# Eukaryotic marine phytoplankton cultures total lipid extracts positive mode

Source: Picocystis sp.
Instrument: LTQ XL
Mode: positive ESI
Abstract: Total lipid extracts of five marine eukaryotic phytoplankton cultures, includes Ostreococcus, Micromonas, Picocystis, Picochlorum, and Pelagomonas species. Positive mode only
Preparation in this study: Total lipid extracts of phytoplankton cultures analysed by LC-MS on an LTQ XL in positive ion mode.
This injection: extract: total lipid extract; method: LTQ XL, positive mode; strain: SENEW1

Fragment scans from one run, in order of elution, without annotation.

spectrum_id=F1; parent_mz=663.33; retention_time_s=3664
> 607.3185;100.0
> 551.2386;43.1
> 608.3294;11.1
> 552.2936;4.3

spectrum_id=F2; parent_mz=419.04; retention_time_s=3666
> 148.9380;100.0
> 274.9954;76.4
> 293.1055;50.8
> 274.2754;38.0
> 127.0478;35.3
> 350.8427;18.1
> 282.8638;13.2
> 358.9106;12.0
> 166.9566;7.1
> 358.0633;6.9
> 334.8162;6.5
> 372.9544;6.0
> 401.1120;5.7
> 332.9649;4.3

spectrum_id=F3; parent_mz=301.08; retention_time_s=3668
> 170.8425;100.0
> 188.9730;95.4
> 190.0716;12.8
> 261.8062;4.3

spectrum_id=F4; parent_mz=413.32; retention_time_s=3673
> 301.0622;100.0
> 302.1801;14.1
> 189.0015;10.9
> 170.9889;8.2
> 344.7875;6.9
> 354.8461;4.5

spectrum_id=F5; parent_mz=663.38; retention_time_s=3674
> 607.2961;100.0
> 551.2032;42.8
> 608.3663;15.8
> 552.3081;6.1

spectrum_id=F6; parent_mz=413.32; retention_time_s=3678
> 301.1500;100.0
> 302.1633;16.2
> 170.8883;10.5
> 188.9117;8.7
> 352.8701;7.9
> 344.7900;6.2

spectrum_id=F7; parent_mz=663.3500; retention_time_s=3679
> 607.2958;100.0
> 551.2277;39.9
> 608.3506;13.4
> 552.2896;6.1

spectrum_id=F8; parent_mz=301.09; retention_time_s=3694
> 189.0197;100.0
> 170.9306;78.9
> 171.8676;14.8
> 189.9194;8.4

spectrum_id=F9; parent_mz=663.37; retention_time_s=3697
> 607.2772;100.0
> 551.1993;38.8
> 608.3848;15.6
> 552.2208;7.1
> 495.2018;5.1

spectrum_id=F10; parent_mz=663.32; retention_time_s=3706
> 607.2982;100.0
> 551.2253;42.8
> 608.3763;10.3
> 552.3227;5.4
> 495.2854;4.0

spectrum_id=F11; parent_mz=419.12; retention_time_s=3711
> 274.8799;100.0
> 149.0426;96.8
> 292.9517;61.0
> 126.9574;40.7
> 274.1950;29.4
> 350.8138;15.5
> 400.8927;13.7
> 358.8963;12.1
> 282.7692;9.5
> 334.8373;7.8
> 372.9059;5.7
> 300.7182;5.2
> 166.9722;4.6
> 360.9660;4.4
> 351.9610;4.1

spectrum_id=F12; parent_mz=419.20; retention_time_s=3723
> 274.7316;100.0
> 148.9301;68.3
> 293.0694;39.4
> 126.9966;32.7
> 350.7213;10.7
> 282.8066;10.7
> 401.0379;6.2
> 166.8205;4.8
